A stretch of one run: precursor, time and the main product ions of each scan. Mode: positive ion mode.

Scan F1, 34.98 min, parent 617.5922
320.226 ... 100%, 334.282 ... 4%, 335.320 ... 3%, 488.412 ... 2%, 491.537 ... 1%, 503.455 ... 1%, 505.374 ... 10%, 506.434 ... 2%,
529.345 ... 1%, 532.068 ... 2%, 533.118 ... 2%, 557.637 ... 2%, 559.482 ... 4%, 572.903 ... 2%, 573.696 ... 1%, 599.478 ... 10%,
600.565 ... 6%

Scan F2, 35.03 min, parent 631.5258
363.273 ... 2%, 364.278 ... 3%, 365.283 ... 1%, 389.287 ... 1%, 431.336 ... 10%, 432.339 ... 21%, 433.342 ... 7%, 461.334 ... 1%,
462.337 ... 3%, 463.341 ... 1%, 475.398 ... 4%, 476.402 ... 12%, 477.405 ... 4%, 488.402 ... 3%, 489.403 ... 1%, 501.411 ... 1%,
517.397 ... 10%, 518.400 ... 45%, 519.402 ... 20%, 543.461 ... 2%, 544.464 ... 10%, 545.467 ... 5%, 556.465 ... 1%, 557.470 ... 2%,
558.479 ... 2%, 615.502 ... 2%, 616.508 ... 2%, 631.528 ... 100%

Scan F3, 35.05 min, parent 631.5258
364.361 ... 3%, 365.355 ... 3%, 431.420 ... 10%, 432.442 ... 20%, 433.439 ... 3%, 461.456 ... 2%, 462.419 ... 5%, 475.537 ... 3%,
476.507 ... 8%, 477.491 ... 2%, 487.512 ... 2%, 488.493 ... 8%, 489.485 ... 1%, 501.513 ... 2%, 517.602 ... 26%, 518.472 ... 100%,
519.375 ... 19%, 543.633 ... 3%, 544.527 ... 16%, 545.512 ... 3%, 557.529 ... 1%, 558.514 ... 1%, 574.507 ... 1%, 600.534 ... 2%,
612.569 ... 1%, 615.562 ... 2%

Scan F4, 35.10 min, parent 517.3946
360.277 ... 3%, 362.324 ... 7%, 363.342 ... 8%, 364.325 ... 23%, 377.343 ... 1%, 388.381 ... 4%, 390.318 ... 5%, 430.462 ... 3%,
431.395 ... 100%, 444.436 ... 3%, 445.425 ... 1%, 459.498 ... 3%, 461.378 ... 23%, 487.447 ... 42%, 499.469 ... 7%, 500.519 ... 2%,
502.534 ... 1%

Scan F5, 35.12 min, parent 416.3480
113.096 ... 4%, 123.117 ... 1%, 128.953 ... 3%, 261.182 ... 3%, 277.212 ... 4%, 303.227 ... 2%, 304.261 ... 100%, 416.348 ... 56%

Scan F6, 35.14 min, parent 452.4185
128.953 ... 100%, 174.148 ... 91%, 206.975 ... 43%, 328.267 ... 34%, 350.865 ... 49%, 382.852 ... 31%, 382.878 ... 29%, 405.382 ... 100%,
420.198 ... 47%, 434.398 ... 61%

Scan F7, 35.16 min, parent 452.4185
176.975 ... 5%, 209.202 ... 5%, 217.022 ... 4%, 239.279 ... 4%, 249.175 ... 5%, 259.194 ... 12%, 268.296 ... 4%, 280.692 ... 5%,
320.377 ... 4%, 341.264 ... 4%, 349.243 ... 4%, 365.242 ... 8%, 371.341 ... 5%, 378.402 ... 5%, 379.324 ... 5%, 385.389 ... 5%,
391.336 ... 4%, 392.356 ... 14%, 393.185 ... 11%, 394.196 ... 11%, 411.318 ... 5%, 416.259 ... 5%, 417.453 ... 7%, 424.685 ... 4%,
434.393 ... 100%, 435.367 ... 62%, 442.999 ... 4%, 443.819 ... 11%

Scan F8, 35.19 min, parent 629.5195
98.096 ... 1%, 140.107 ... 1%, 363.274 ... 3%, 364.280 ... 2%, 388.283 ... 1%, 431.337 ... 24%, 432.340 ... 13%, 444.343 ... 1%,
445.350 ... 1%, 461.334 ... 3%, 462.337 ... 2%, 475.399 ... 10%, 476.402 ... 6%, 487.398 ... 3%, 488.403 ... 2%, 500.406 ... 1%,
501.412 ... 1%, 517.397 ... 40%, 518.400 ... 32%, 543.462 ... 7%, 544.464 ... 7%, 555.459 ... 1%, 556.468 ... 1%, 557.476 ... 2%,
558.485 ... 1%, 614.499 ... 2%, 615.502 ... 2%, 629.522 ... 100%

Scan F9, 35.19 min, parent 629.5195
363.389 ... 1%, 364.383 ... 5%, 365.371 ... 1%, 431.474 ... 23%, 432.474 ... 11%, 461.459 ... 5%, 462.457 ... 3%, 475.527 ... 7%,
476.539 ... 4%, 487.536 ... 8%, 488.521 ... 5%, 500.535 ... 2%, 501.552 ... 1%, 517.568 ... 100%, 518.466 ... 52%, 543.556 ... 14%,
544.559 ... 9%, 557.584 ... 1%, 573.553 ... 1%, 599.621 ... 2%, 600.610 ... 1%

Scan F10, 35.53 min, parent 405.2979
71.076 ... 15%, 85.115 ... 25%, 99.023 ... 34%, 113.107 ... 35%, 127.017 ... 29%, 137.113 ... 6%, 141.028 ... 39%, 148.940 ... 59%,
151.113 ... 6%, 163.051 ... 6%, 176.999 ... 6%, 233.162 ... 6%, 247.110 ... 83%, 261.044 ... 65%, 265.131 ... 11%, 275.079 ... 65%,
279.174 ... 7%, 289.040 ... 79%, 293.305 ... 10%, 303.283 ... 13%, 307.187 ... 19%, 321.314 ... 5%, 345.284 ... 12%, 347.292 ... 12%,
349.350 ... 10%, 369.247 ... 15%, 387.335 ... 100%, 388.440 ... 19%

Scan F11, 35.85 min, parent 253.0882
81.111 ... 5%, 95.129 ... 4%, 97.107 ... 8%, 111.131 ... 3%, 113.082 ... 2%, 123.026 ... 5%, 125.110 ... 3%, 129.047 ... 3%,
137.050 ... 10%, 138.075 ... 9%, 151.066 ... 7%, 153.083 ... 4%, 155.001 ... 3%, 165.205 ... 3%, 169.001 ... 6%, 177.172 ... 6%,
178.155 ... 5%, 193.061 ... 38%, 194.193 ... 5%, 195.034 ... 45%, 196.216 ... 13%, 207.265 ... 8%, 210.915 ... 55%, 217.167 ... 16%,
218.182 ... 3%, 225.169 ... 4%, 235.119 ... 100%, 236.191 ... 10%

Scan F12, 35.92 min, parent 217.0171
95.133 ... 3%, 109.012 ... 1%, 115.145 ... 8%, 119.058 ... 2%, 123.021 ... 1%, 124.067 ... 1%, 129.015 ... 2%, 132.114 ... 1%,
143.047 ... 1%, 147.104 ... 6%, 147.960 ... 2%, 155.102 ... 55%, 157.046 ... 100%, 157.945 ... 9%, 161.124 ... 7%, 163.071 ... 3%,
173.115 ... 69%, 173.850 ... 3%, 175.037 ... 13%, 175.975 ... 13%, 188.990 ... 7%, 199.133 ... 57%

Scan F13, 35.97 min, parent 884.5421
340.203 ... 7%, 587.667 ... 8%, 599.765 ... 22%, 601.552 ... 7%, 604.526 ... 7%, 624.486 ... 27%, 627.276 ... 9%, 678.034 ... 10%,
699.651 ... 10%, 731.807 ... 17%, 744.615 ... 8%, 749.862 ... 7%, 771.430 ... 8%, 797.620 ... 100%, 798.786 ... 70%, 799.894 ... 21%,
802.217 ... 10%, 824.821 ... 38%, 825.765 ... 46%, 826.586 ... 28%, 828.660 ... 7%, 832.488 ... 9%, 840.543 ... 14%, 849.255 ... 15%,
852.700 ... 11%, 858.208 ... 8%, 866.804 ... 55%, 867.658 ... 55%

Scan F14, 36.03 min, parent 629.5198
350.872 ... 1%, 363.274 ... 2%, 364.281 ... 1%, 368.883 ... 1%, 431.336 ... 20%, 452.974 ... 3%, 453.978 ... 1%, 461.333 ... 3%,
475.398 ... 7%, 487.397 ... 3%, 500.403 ... 1%, 517.396 ... 34%, 543.461 ... 7%, 556.464 ... 1%, 557.474 ... 1%, 570.363 ... 1%,
614.499 ... 1%, 629.520 ... 100%

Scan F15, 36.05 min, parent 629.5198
363.258 ... 1%, 364.234 ... 4%, 390.382 ... 1%, 431.338 ... 23%, 432.276 ... 2%, 444.276 ... 1%, 461.321 ... 6%, 475.399 ... 9%,
476.451 ... 4%, 487.415 ... 9%, 488.453 ... 2%, 500.487 ... 1%, 517.399 ... 100%, 518.406 ... 14%, 528.445 ... 2%, 543.453 ... 18%,
544.382 ... 2%, 557.529 ... 1%, 570.593 ... 1%, 573.548 ... 2%, 599.596 ... 2%, 611.581 ... 3%, 612.528 ... 2%, 614.599 ... 2%

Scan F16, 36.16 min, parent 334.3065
113.031 ... 5%, 126.108 ... 4%, 133.039 ... 4%, 135.099 ... 7%, 137.112 ... 7%, 154.031 ... 4%, 155.182 ... 11%, 166.160 ... 12%,
174.107 ... 8%, 182.013 ... 5%, 187.101 ... 6%, 198.185 ... 6%, 207.203 ... 4%, 215.112 ... 4%, 219.250 ... 5%, 220.105 ... 5%,
222.196 ... 27%, 246.249 ... 6%, 264.327 ... 9%, 267.195 ... 7%, 276.153 ... 9%, 278.150 ... 5%, 288.192 ... 13%, 293.282 ... 7%,
304.230 ... 5%, 316.241 ... 100%, 317.278 ... 29%, 325.818 ... 6%

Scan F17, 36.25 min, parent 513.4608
109.055 ... 29%, 126.981 ... 30%, 128.954 ... 100%, 164.920 ... 57%, 168.216 ... 28%, 290.307 ... 34%, 300.246 ... 36%, 435.293 ... 34%,
454.972 ... 96%

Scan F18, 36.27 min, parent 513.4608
193.178 ... 3%, 241.168 ... 3%, 252.176 ... 2%, 283.306 ... 3%, 374.322 ... 3%, 402.294 ... 25%, 412.409 ... 3%, 413.425 ... 3%,
423.435 ... 6%, 428.158 ... 5%, 429.332 ... 5%, 439.440 ... 3%, 441.305 ... 4%, 453.280 ... 9%, 454.348 ... 5%, 455.254 ... 12%,
456.297 ... 4%, 457.376 ... 6%, 458.325 ... 100%, 468.800 ... 4%, 469.525 ... 4%, 470.402 ... 3%, 477.560 ... 3%, 478.505 ... 3%,
485.049 ... 4%, 495.387 ... 43%, 496.433 ... 20%, 505.060 ... 10%

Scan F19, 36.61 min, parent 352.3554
95.131 ... 5%, 96.061 ... 5%, 97.068 ... 9%, 100.030 ... 25%, 111.141 ... 12%, 179.199 ... 5%, 198.182 ... 14%, 212.197 ... 15%,
226.277 ... 6%, 240.242 ... 13%, 242.057 ... 6%, 247.245 ... 6%, 266.333 ... 11%, 267.006 ... 7%, 268.226 ... 13%, 270.307 ... 11%,
278.184 ... 5%, 282.328 ... 21%, 292.211 ... 18%, 293.087 ... 9%, 294.303 ... 9%, 295.179 ... 5%, 296.314 ... 15%, 317.188 ... 25%,
324.388 ... 25%, 334.304 ... 100%, 335.357 ... 60%, 336.312 ... 11%

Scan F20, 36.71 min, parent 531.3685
279.221 ... 4%, 299.216 ... 4%, 349.236 ... 4%, 357.869 ... 5%, 363.358 ... 5%, 429.405 ... 4%, 433.236 ... 4%, 437.507 ... 5%,
443.258 ... 4%, 445.942 ... 5%, 446.958 ... 4%, 449.116 ... 4%, 457.443 ... 7%, 467.542 ... 5%, 470.522 ... 7%, 471.419 ... 19%,
472.795 ... 8%, 473.474 ... 14%, 475.338 ... 22%, 477.460 ... 5%, 487.399 ... 18%, 488.368 ... 25%, 495.565 ... 5%, 503.474 ... 4%,
512.572 ... 15%, 513.442 ... 100%, 514.499 ... 19%, 522.922 ... 4%

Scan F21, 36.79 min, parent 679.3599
237.195 ... 11%, 299.168 ... 12%, 405.887 ... 9%, 437.371 ... 12%, 475.686 ... 9%, 517.671 ... 9%, 563.179 ... 9%, 579.359 ... 10%,
581.476 ... 8%, 594.742 ... 23%, 597.612 ... 19%, 600.400 ... 23%, 603.741 ... 14%, 619.649 ... 13%, 621.256 ... 47%, 622.482 ... 27%,
623.418 ... 8%, 626.619 ... 11%, 632.717 ... 10%, 634.638 ... 9%, 636.602 ... 7%, 637.881 ... 12%, 648.400 ... 8%, 649.404 ... 7%,
660.655 ... 14%, 661.681 ... 100%, 662.592 ... 38%, 671.006 ... 11%

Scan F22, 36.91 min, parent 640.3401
283.258 ... 1%, 433.271 ... 1%, 434.304 ... 2%, 556.177 ... 1%, 578.724 ... 1%, 580.643 ... 1%, 582.568 ... 6%, 583.324 ... 4%,
584.429 ... 11%, 605.524 ... 1%, 608.569 ... 2%, 621.843 ... 1%, 622.777 ... 18%, 623.466 ... 100%, 624.688 ... 1%

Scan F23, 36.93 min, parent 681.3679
183.872 ... 14%, 262.202 ... 9%, 443.817 ... 3%, 471.911 ... 4%, 494.231 ... 3%, 500.684 ... 6%, 518.505 ... 6%, 521.283 ... 4%,
557.522 ... 3%, 567.481 ... 4%, 583.458 ... 5%, 599.597 ... 5%, 607.419 ... 3%, 619.073 ... 4%, 621.315 ... 100%, 622.385 ... 49%,
623.622 ... 10%, 625.097 ... 6%, 636.497 ... 3%, 637.487 ... 5%, 639.391 ... 5%, 645.643 ... 7%, 649.713 ... 4%, 652.312 ... 6%,
658.159 ... 3%, 662.506 ... 14%, 663.501 ... 30%, 664.612 ... 7%

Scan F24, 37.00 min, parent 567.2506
159.080 ... 10%, 160.083 ... 5%, 215.143 ... 9%, 216.146 ... 11%, 217.149 ... 7%, 223.052 ... 15%, 224.056 ... 16%, 225.058 ... 6%,
240.048 ... 4%, 271.205 ... 6%, 272.209 ... 12%, 273.212 ... 13%, 279.114 ... 10%, 280.118 ... 16%, 281.120 ... 9%, 336.183 ... 4%,
337.181 ... 4%, 377.091 ... 26%, 378.094 ... 28%, 379.096 ... 12%, 398.061 ... 4%, 399.065 ... 4%, 453.108 ... 4%, 454.127 ... 14%,
455.128 ... 23%, 510.188 ... 21%, 511.190 ... 55%, 567.253 ... 100%

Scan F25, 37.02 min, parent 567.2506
215.064 ... 2%, 216.089 ... 2%, 241.180 ... 1%, 242.242 ... 2%, 243.131 ... 1%, 271.239 ... 2%, 272.193 ... 5%, 273.190 ... 4%,
279.085 ... 2%, 280.068 ... 3%, 281.159 ... 2%, 335.201 ... 4%, 336.181 ... 6%, 337.174 ... 8%, 377.095 ... 2%, 378.082 ... 3%,
453.149 ... 1%, 454.169 ... 3%, 455.156 ... 4%, 509.338 ... 4%, 510.256 ... 37%, 511.228 ... 100%

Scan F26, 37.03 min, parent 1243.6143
433.223 ... 1%, 434.118 ... 2%, 509.312 ... 2%, 510.321 ... 4%, 511.242 ... 2%, 565.728 ... 1%, 566.424 ... 4%, 567.262 ... 1%,
620.832 ... 4%, 621.443 ... 60%, 622.403 ... 100%, 623.373 ... 58%, 1158.853 ... 1%, 1221.770 ... 1%

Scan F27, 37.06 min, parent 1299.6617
518.691 ... 13%, 551.537 ... 15%, 598.677 ... 10%, 600.857 ... 18%, 678.362 ... 49%, 679.284 ... 31%, 839.436 ... 43%, 853.251 ... 49%,
874.149 ... 17%, 892.104 ... 12%, 917.681 ... 11%, 930.333 ... 15%, 953.684 ... 16%, 1060.690 ... 34%, 1061.433 ... 17%, 1092.664 ... 15%,
1093.483 ... 34%, 1121.651 ... 15%, 1153.555 ... 11%, 1154.951 ... 9%, 1190.660 ... 21%, 1201.971 ... 21%, 1214.696 ... 100%, 1239.341 ... 16%,
1243.791 ... 9%, 1254.890 ... 8%, 1255.763 ... 13%, 1280.960 ... 10%

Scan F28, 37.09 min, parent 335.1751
159.100 ... 2%, 193.013 ... 2%, 197.136 ... 2%, 204.989 ... 4%, 213.145 ... 6%, 215.165 ... 6%, 223.008 ... 24%, 231.132 ... 3%,
243.137 ... 45%, 249.114 ... 1%, 253.275 ... 2%, 255.219 ... 3%, 269.236 ... 2%, 271.172 ... 30%, 277.099 ... 11%, 279.107 ... 100%,
281.113 ... 7%, 283.158 ... 4%, 295.172 ... 3%, 305.198 ... 3%, 317.248 ... 3%

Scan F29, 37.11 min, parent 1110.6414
414.154 ... 28%, 461.542 ... 21%, 489.476 ... 89%, 490.387 ... 37%, 509.341 ... 18%, 643.489 ... 19%, 662.522 ... 18%, 673.434 ... 27%,
768.607 ... 24%, 787.602 ... 26%, 825.810 ... 41%, 827.401 ... 19%, 849.274 ... 23%, 933.046 ... 33%, 990.717 ... 53%, 1000.849 ... 21%,
1023.870 ... 54%, 1025.652 ... 100%, 1028.524 ... 45%, 1029.444 ... 24%, 1047.273 ... 34%, 1052.846 ... 23%, 1066.898 ... 39%, 1072.810 ... 24%,
1075.183 ... 24%, 1076.158 ... 41%, 1092.984 ... 47%, 1102.166 ... 26%

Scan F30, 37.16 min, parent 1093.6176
248.991 ... 7%, 305.067 ... 12%, 361.175 ... 45%, 417.235 ... 32%, 473.322 ... 100%, 621.332 ... 36%

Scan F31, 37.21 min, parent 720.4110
183.937 ... 10%, 357.249 ... 3%, 364.337 ... 7%, 564.675 ... 1%, 579.577 ... 3%, 605.693 ... 1%, 621.349 ... 100%, 622.349 ... 3%,
659.441 ... 1%, 660.410 ... 2%, 677.353 ... 2%, 678.434 ... 2%, 701.849 ... 1%, 702.565 ... 5%, 703.551 ... 2%

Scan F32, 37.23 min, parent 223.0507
123.072 ... 2%, 131.103 ... 1%, 141.017 ... 12%, 143.069 ... 13%, 145.070 ... 1%, 149.124 ... 1%, 157.182 ... 6%, 159.018 ... 41%,
161.041 ... 1%, 163.149 ... 2%, 168.996 ... 2%, 171.037 ... 1%, 177.142 ... 4%, 179.076 ... 2%, 181.234 ... 3%, 182.116 ... 3%,
182.940 ... 11%, 187.083 ... 3%, 195.212 ... 2%, 205.008 ... 100%, 207.137 ... 4%, 209.140 ... 1%

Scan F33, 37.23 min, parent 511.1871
175.016 ... 1%, 223.052 ... 46%, 224.055 ... 38%, 225.057 ... 8%, 241.062 ... 5%, 242.066 ... 5%, 243.068 ... 1%, 279.114 ... 13%,
280.118 ... 17%, 281.120 ... 5%, 297.125 ... 4%, 298.128 ... 6%, 299.131 ... 2%, 397.060 ... 3%, 398.063 ... 8%, 399.066 ... 3%,
453.122 ... 11%, 454.126 ... 72%, 455.128 ... 33%, 511.191 ... 100%

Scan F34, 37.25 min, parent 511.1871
223.079 ... 12%, 224.073 ... 10%, 225.062 ... 2%, 241.083 ... 1%, 279.157 ... 5%, 280.151 ... 8%, 281.139 ... 2%, 298.178 ... 2%,
397.157 ... 2%, 398.157 ... 5%, 399.145 ... 2%, 453.363 ... 21%, 454.236 ... 100%, 455.161 ... 36%

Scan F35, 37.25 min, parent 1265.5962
146.176 ... 2%, 148.072 ... 2%, 178.056 ... 3%, 205.951 ... 3%, 381.818 ... 2%, 500.707 ... 3%, 556.945 ... 3%, 627.184 ... 3%,
643.291 ... 55%, 644.295 ... 100%, 645.298 ... 50%, 655.548 ... 2%, 682.373 ... 3%, 684.968 ... 2%, 791.066 ... 3%, 1038.174 ... 2%,
1217.431 ... 2%

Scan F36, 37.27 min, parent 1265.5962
643.416 ... 65%, 644.379 ... 100%, 645.361 ... 62%

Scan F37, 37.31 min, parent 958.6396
108.904 ... 2%, 135.111 ... 1%, 142.045 ... 1%, 193.042 ... 2%, 201.992 ... 2%, 212.270 ... 2%, 213.163 ... 4%, 215.142 ... 8%,
223.051 ... 15%, 243.172 ... 4%, 271.205 ... 16%, 279.114 ... 21%, 297.124 ... 2%, 327.130 ... 1%, 335.176 ... 17%, 338.343 ... 6%,
380.024 ... 1%, 397.058 ... 3%, 433.153 ... 10%, 453.121 ... 28%, 474.160 ... 2%, 509.184 ... 100%, 565.248 ... 15%, 618.736 ... 2%,
621.309 ... 93%, 816.151 ... 2%, 817.280 ... 2%, 844.547 ... 2%

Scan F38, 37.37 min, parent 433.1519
147.019 ... 2%, 159.004 ... 3%, 162.955 ... 1%, 187.045 ... 2%, 189.082 ... 1%, 193.021 ... 2%, 204.989 ... 2%, 215.102 ... 11%,
222.998 ... 10%, 225.055 ... 1%, 226.935 ... 2%, 244.948 ... 15%, 271.245 ... 1%, 279.073 ... 27%, 321.024 ... 35%, 335.190 ... 1%,
376.189 ... 1%, 377.091 ... 100%, 415.353 ... 2%

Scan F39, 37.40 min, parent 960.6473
510.270 ... 1%, 565.321 ... 1%, 566.356 ... 2%, 567.299 ... 2%, 621.467 ... 38%, 622.434 ... 100%, 623.377 ... 82%

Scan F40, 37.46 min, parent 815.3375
116.968 ... 26%, 161.018 ... 4%, 184.073 ... 71%, 195.036 ... 100%, 232.107 ... 5%, 332.344 ... 6%, 359.229 ... 6%, 369.895 ... 5%,
409.389 ... 5%, 419.796 ... 5%, 444.707 ... 5%, 465.553 ... 5%, 466.897 ... 5%, 509.154 ... 7%, 781.414 ... 5%

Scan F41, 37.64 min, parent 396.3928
95.085 ... 1%, 111.117 ... 1%, 113.060 ... 2%, 123.117 ... 1%, 128.061 ... 1%, 128.953 ... 3%, 129.009 ... 1%, 130.086 ... 3%,
141.070 ... 3%, 143.086 ... 4%, 147.021 ... 3%, 159.080 ... 13%, 175.016 ... 6%, 187.030 ... 1%, 195.057 ... 4%, 205.041 ... 7%,
211.051 ... 2%, 223.052 ... 100%, 239.047 ... 4%, 241.062 ... 25%, 284.331 ... 6%, 303.017 ... 2%, 368.389 ... 2%, 378.372 ... 5%

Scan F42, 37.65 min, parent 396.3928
97.113 ... 3%, 109.062 ... 3%, 123.126 ... 3%, 130.039 ... 5%, 159.039 ... 6%, 174.978 ... 4%, 205.028 ... 6%, 222.950 ... 100%,
236.232 ... 3%, 239.056 ... 5%, 240.138 ... 3%, 241.073 ... 19%, 250.225 ... 3%, 282.258 ... 3%, 284.256 ... 30%, 310.316 ... 3%,
322.280 ... 4%, 324.281 ... 3%, 336.206 ... 8%, 337.333 ... 3%, 338.268 ... 6%, 350.329 ... 9%, 354.342 ... 4%, 360.270 ... 4%,
364.408 ... 4%, 368.399 ... 14%, 378.313 ... 70%, 379.387 ... 16%

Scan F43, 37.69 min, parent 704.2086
184.046 ... 60%, 223.046 ... 15%, 224.204 ... 10%, 225.022 ... 19%, 281.049 ... 19%, 299.116 ... 15%, 355.068 ... 16%, 356.080 ... 9%,
357.138 ... 35%, 371.023 ... 43%, 372.090 ... 26%, 373.123 ... 37%, 429.154 ... 43%, 430.104 ... 20%, 431.083 ... 55%, 445.232 ... 49%,
446.248 ... 57%, 447.115 ... 96%, 619.134 ... 11%, 644.328 ... 17%, 646.238 ... 10%, 648.241 ... 28%, 652.974 ... 19%, 668.408 ... 33%,
669.199 ... 100%, 685.506 ... 17%, 686.710 ... 47%, 687.610 ... 15%

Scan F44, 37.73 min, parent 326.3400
99.115 ... 5%, 113.939 ... 5%, 132.985 ... 4%, 155.002 ... 6%, 172.167 ... 5%, 174.878 ... 5%, 194.202 ... 4%, 197.123 ... 7%,
199.210 ... 4%, 208.928 ... 6%, 234.195 ... 9%, 238.254 ... 10%, 242.183 ... 5%, 248.192 ... 5%, 250.939 ... 53%, 263.210 ... 8%,
264.730 ... 5%, 266.239 ... 29%, 267.019 ... 20%, 269.249 ... 7%, 281.146 ... 8%, 284.324 ... 17%, 289.233 ... 4%, 290.208 ... 18%,
291.317 ... 11%, 298.352 ... 13%, 308.348 ... 100%, 309.337 ... 36%

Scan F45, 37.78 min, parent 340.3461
96.041 ... 1%, 98.089 ... 2%, 109.016 ... 2%, 111.069 ... 2%, 112.057 ... 1%, 125.106 ... 2%, 150.055 ... 2%, 157.144 ... 1%,
164.153 ... 2%, 171.212 ... 1%, 185.204 ... 2%, 199.112 ... 2%, 213.218 ... 2%, 214.220 ... 1%, 227.274 ... 2%, 228.245 ... 2%,
241.288 ... 2%, 242.270 ... 3%, 255.259 ... 3%, 256.242 ... 3%, 269.244 ... 2%, 270.269 ... 3%, 283.260 ... 2%, 303.315 ... 4%,
304.334 ... 12%, 305.332 ... 52%, 322.344 ... 19%, 323.333 ... 100%

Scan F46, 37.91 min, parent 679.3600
184.112 ... 16%, 277.295 ... 6%, 340.339 ... 8%, 342.002 ... 7%, 345.364 ... 8%, 362.382 ... 8%, 370.288 ... 8%, 456.135 ... 6%,
469.454 ... 6%, 519.436 ... 6%, 547.585 ... 10%, 580.694 ... 6%, 590.641 ... 7%, 594.274 ... 19%, 605.767 ... 6%, 615.313 ... 6%,
619.562 ... 32%, 620.821 ... 13%, 621.579 ... 25%, 623.336 ... 24%, 635.662 ... 9%, 643.752 ... 8%, 647.697 ... 8%, 648.569 ... 7%,
650.182 ... 6%, 661.481 ... 100%, 662.641 ... 56%, 664.909 ... 8%

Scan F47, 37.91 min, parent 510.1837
163.060 ... 2%, 223.051 ... 22%, 224.055 ... 4%, 237.079 ... 100%, 238.080 ... 33%, 239.076 ... 78%, 241.062 ... 3%, 279.114 ... 5%,
297.125 ... 2%, 311.098 ... 2%, 313.095 ... 4%, 357.069 ... 1%, 397.060 ... 2%, 453.122 ... 11%, 454.126 ... 5%, 461.131 ... 2%,
510.187 ... 7%

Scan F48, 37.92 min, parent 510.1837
222.970 ... 2%, 237.052 ... 17%, 238.036 ... 7%, 239.053 ... 18%, 279.067 ... 1%, 311.095 ... 1%, 313.160 ... 2%, 453.139 ... 11%,
454.170 ... 5%, 459.181 ... 1%, 460.286 ... 6%, 461.160 ... 100%, 491.521 ... 1%, 492.462 ... 2%

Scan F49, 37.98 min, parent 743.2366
184.056 ... 19%, 422.058 ... 10%, 429.283 ... 10%, 513.962 ... 11%, 570.944 ... 14%, 601.498 ... 9%, 602.606 ... 10%, 622.065 ... 10%,
631.378 ... 9%, 634.552 ... 10%, 643.588 ... 20%, 645.673 ... 10%, 651.066 ... 24%, 657.931 ... 15%, 661.407 ... 12%, 682.606 ... 25%,
683.488 ... 100%, 684.633 ... 19%, 685.424 ... 55%, 687.392 ... 15%, 697.461 ... 13%, 699.321 ... 12%, 700.385 ... 14%, 707.638 ... 16%,
713.471 ... 13%, 724.571 ... 35%, 725.578 ... 78%, 726.428 ... 19%

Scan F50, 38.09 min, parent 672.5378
138.007 ... 3%, 363.379 ... 4%, 389.429 ... 1%, 475.400 ... 55%, 476.426 ... 2%, 500.428 ... 5%, 501.412 ... 9%, 518.407 ... 3%,
527.481 ... 3%, 556.572 ... 3%, 560.434 ... 100%, 561.467 ... 1%, 597.606 ... 3%, 598.514 ... 2%, 600.453 ... 1%, 612.573 ... 25%,
613.547 ... 4%, 654.499 ... 2%, 655.497 ... 1%, 657.593 ... 3%

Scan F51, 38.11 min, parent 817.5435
219.099 ... 10%, 459.352 ... 1%, 479.294 ... 1%, 576.281 ... 89%, 632.272 ... 100%, 632.951 ... 4%, 687.159 ... 1%, 688.383 ... 21%,
799.603 ... 1%, 800.670 ... 1%

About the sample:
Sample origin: Homo sapiens
Instrument: LTQ Orbitrap Velos
Time: 18 hours
Material: Calu-3 2B4 cells
Treatment: MERS-CoV delta16 mutant infection
Method: lipidomics, positive mode
Title: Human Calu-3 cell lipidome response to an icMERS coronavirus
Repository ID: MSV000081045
